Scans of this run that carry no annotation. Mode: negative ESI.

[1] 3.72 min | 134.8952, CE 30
134.895 / 999
92.026 / 7
82.003 / 6

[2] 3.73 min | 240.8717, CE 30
240.871 / 999
69.452 / 178
120.842 / 169
78.315 / 166
176.283 / 164
158.440 / 159

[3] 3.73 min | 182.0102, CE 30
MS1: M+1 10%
138.020 / 999
138.057 / 608
182.012 / 506

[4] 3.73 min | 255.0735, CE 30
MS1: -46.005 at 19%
53.468 / 999
76.871 / 983
62.849 / 932
73.952 / 825
55.833 / 789

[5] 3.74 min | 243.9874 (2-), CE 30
196.497 / 999
204.009 / 485
188.985 / 366
328.060 / 210
79.958 / 206
196.999 / 108
164.031 / 104
156.519 / 59
154.949 / 44
80.188 / 41
216.970 / 40
289.340 / 40
130.467 / 40
122.826 / 39

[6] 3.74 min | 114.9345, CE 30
114.934 / 999
51.912 / 107
102.990 / 105
57.919 / 74

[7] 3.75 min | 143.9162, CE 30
99.926 / 999
143.916 / 315
100.927 / 29

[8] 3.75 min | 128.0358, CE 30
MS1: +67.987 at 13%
128.036 / 999
64.976 / 184

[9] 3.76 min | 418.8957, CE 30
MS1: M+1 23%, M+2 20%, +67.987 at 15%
174.957 / 999
224.094 / 276
309.244 / 252
403.134 / 249
75.052 / 236

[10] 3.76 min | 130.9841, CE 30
102.989 / 999
68.999 / 435
70.032 / 406

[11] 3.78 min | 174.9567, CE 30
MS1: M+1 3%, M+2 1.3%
146.962 / 999
44.998 / 204
118.967 / 85
174.957 / 80
130.060 / 34
112.049 / 21

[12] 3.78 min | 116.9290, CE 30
116.929 / 999
99.926 / 19
73.030 / 16

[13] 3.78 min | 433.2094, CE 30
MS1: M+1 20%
81.745 / 999
84.612 / 965
144.259 / 907
239.234 / 903
103.320 / 885
60.742 / 867
69.688 / 863
144.638 / 808

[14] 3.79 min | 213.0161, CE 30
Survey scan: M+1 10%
197.992 / 999
213.016 / 517
73.337 / 110
69.511 / 94
166.442 / 91
56.346 / 90

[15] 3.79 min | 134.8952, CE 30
134.895 / 999
99.926 / 8
92.026 / 7
43.063 / 6
73.986 / 5
108.107 / 5

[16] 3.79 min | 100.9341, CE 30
100.934 / 999
73.030 / 758
59.014 / 348
57.035 / 208

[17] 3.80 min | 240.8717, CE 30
240.872 / 999
80.098 / 277
60.910 / 275

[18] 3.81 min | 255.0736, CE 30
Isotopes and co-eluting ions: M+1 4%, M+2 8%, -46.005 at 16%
58.973 / 999
56.891 / 982

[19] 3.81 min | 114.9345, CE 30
114.935 / 999
65.018 / 77
56.145 / 68
65.510 / 65
110.256 / 61

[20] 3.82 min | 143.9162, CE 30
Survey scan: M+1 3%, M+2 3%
99.926 / 999
143.916 / 293
100.926 / 21

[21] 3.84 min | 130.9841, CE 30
102.989 / 999
85.066 / 465
113.038 / 354

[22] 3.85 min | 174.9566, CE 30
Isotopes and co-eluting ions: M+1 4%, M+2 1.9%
146.962 / 999
44.998 / 210
118.967 / 90
174.956 / 80
130.060 / 25
112.049 / 24

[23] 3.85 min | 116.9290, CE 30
116.929 / 999
99.926 / 19
73.030 / 14

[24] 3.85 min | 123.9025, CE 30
123.903 / 999
100.376 / 137
74.109 / 129

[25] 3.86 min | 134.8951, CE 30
134.895 / 999
92.026 / 9
99.927 / 6
66.010 / 5

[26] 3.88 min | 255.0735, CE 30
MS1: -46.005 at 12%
237.872 / 999
178.750 / 716
105.660 / 705

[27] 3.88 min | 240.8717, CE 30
240.871 / 999
82.747 / 219
60.730 / 206
63.921 / 193
120.447 / 192
101.496 / 183
73.599 / 180
55.904 / 174

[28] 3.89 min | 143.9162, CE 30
99.926 / 999
143.916 / 265
100.926 / 23

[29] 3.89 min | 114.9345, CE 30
114.935 / 999
66.023 / 79
71.586 / 73
50.562 / 73
48.561 / 70
54.758 / 65

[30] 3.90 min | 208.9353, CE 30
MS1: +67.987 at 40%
126.441 / 999
148.044 / 985
62.942 / 931
163.129 / 829
65.694 / 825
109.412 / 764

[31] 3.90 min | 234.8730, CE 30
234.874 / 999
76.878 / 405
128.157 / 365
96.893 / 356
201.122 / 341

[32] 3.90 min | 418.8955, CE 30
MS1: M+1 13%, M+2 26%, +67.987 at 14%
174.957 / 999
219.993 / 335
373.163 / 325
62.504 / 324
90.456 / 314
52.691 / 281
85.208 / 254

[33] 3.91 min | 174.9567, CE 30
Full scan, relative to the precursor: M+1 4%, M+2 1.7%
146.962 / 999
44.998 / 219
174.957 / 90
118.967 / 83
130.059 / 36
112.049 / 28

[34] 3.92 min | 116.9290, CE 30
116.929 / 999
99.926 / 22
73.030 / 12

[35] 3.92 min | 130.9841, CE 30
102.990 / 999
79.070 / 772
87.046 / 726

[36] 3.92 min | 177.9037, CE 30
177.904 / 999
148.908 / 423
70.554 / 379
150.935 / 346
41.369 / 342

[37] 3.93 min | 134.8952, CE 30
134.895 / 999
134.048 / 70
134.868 / 48
135.032 / 28
135.046 / 19
134.938 / 6

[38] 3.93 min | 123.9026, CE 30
123.902 / 999
60.029 / 108
94.030 / 106
66.023 / 95
70.924 / 94
89.104 / 86

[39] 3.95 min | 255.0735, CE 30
150.960 / 999
237.870 / 978
127.061 / 954
75.936 / 949
58.012 / 819

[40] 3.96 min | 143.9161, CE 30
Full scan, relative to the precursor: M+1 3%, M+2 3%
99.926 / 999
143.916 / 269

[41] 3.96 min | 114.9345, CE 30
114.935 / 999
102.989 / 67
88.996 / 55

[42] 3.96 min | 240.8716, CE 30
240.873 / 999
209.779 / 233
166.602 / 222
55.256 / 203
67.123 / 203
61.461 / 203
55.654 / 194

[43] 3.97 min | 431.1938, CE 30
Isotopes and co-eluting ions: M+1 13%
112.834 / 999
101.309 / 995
277.503 / 933
184.028 / 913
65.478 / 797
171.326 / 781

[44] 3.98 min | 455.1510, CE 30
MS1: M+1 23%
283.703 / 999
294.045 / 960
418.850 / 914
148.987 / 887
299.097 / 886
148.971 / 836
144.088 / 827
268.770 / 804
172.106 / 799
120.982 / 795
148.858 / 789
305.182 / 788
79.980 / 764
214.749 / 764

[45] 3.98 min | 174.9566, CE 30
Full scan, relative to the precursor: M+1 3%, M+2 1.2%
146.962 / 999
44.998 / 198
174.957 / 87
118.967 / 86
130.060 / 35
112.049 / 33

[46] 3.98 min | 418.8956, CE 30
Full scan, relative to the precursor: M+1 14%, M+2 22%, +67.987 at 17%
174.957 / 999
172.214 / 376
318.859 / 355
97.067 / 350
70.996 / 322

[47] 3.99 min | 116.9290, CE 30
116.929 / 999
99.926 / 21
73.030 / 14

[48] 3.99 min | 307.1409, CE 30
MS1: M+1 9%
74.069 / 999
86.275 / 912
79.879 / 861
50.451 / 819

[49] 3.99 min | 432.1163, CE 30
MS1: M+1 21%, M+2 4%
187.099 / 999
79.737 / 839
92.134 / 836
211.673 / 758
54.106 / 718
342.546 / 703
61.540 / 683
51.075 / 638
127.600 / 638

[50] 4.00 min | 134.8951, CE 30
134.895 / 999
99.927 / 7

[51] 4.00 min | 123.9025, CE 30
123.902 / 999
94.031 / 118
59.564 / 93
118.735 / 88
44.360 / 84

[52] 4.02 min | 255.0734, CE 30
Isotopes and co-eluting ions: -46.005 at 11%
86.944 / 999
61.123 / 969
217.082 / 967
54.382 / 908
52.228 / 900

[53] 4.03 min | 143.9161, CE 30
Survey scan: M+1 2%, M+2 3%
99.926 / 999
143.916 / 240
100.926 / 50

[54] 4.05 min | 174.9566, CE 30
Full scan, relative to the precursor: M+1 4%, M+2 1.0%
146.962 / 999
44.998 / 243
118.967 / 82
174.957 / 68
130.060 / 40
93.995 / 29
90.883 / 28

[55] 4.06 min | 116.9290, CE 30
116.929 / 999
99.926 / 19
73.030 / 13

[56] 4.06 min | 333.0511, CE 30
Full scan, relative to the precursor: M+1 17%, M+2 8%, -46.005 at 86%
154.948 / 999
287.045 / 153
321.435 / 150
68.784 / 131
84.734 / 129
98.896 / 125
73.466 / 125
184.719 / 124
121.296 / 120
61.252 / 118
64.496 / 113

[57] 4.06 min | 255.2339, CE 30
255.234 / 999
55.164 / 187

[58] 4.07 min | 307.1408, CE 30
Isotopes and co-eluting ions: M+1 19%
143.790 / 999
198.433 / 911
126.944 / 839
60.528 / 753

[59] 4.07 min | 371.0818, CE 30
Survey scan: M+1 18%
239.112 / 999
103.234 / 214
132.580 / 207
344.310 / 194
125.567 / 188
60.672 / 187
226.858 / 184
60.875 / 181
161.620 / 172
148.380 / 166

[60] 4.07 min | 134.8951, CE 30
134.895 / 999
134.868 / 56
135.046 / 50
134.048 / 47
135.032 / 20
134.923 / 6
134.938 / 6

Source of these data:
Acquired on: Thermo Orbitrap Exploris 120
Preparation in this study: Milk culture extracted with methanol and methyl tert-butyl ether, filtered 0.22 um; reversed-phase UHPLC (HSS T3) on Orbitrap, full scan m/z 70-1050, positive and negative ESI; Compound Discoverer.
Group: thermophile
Strain: isolate DR1
Method: negative ion mode
Treatment: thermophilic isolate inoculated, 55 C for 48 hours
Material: sterilized milk culture
Project: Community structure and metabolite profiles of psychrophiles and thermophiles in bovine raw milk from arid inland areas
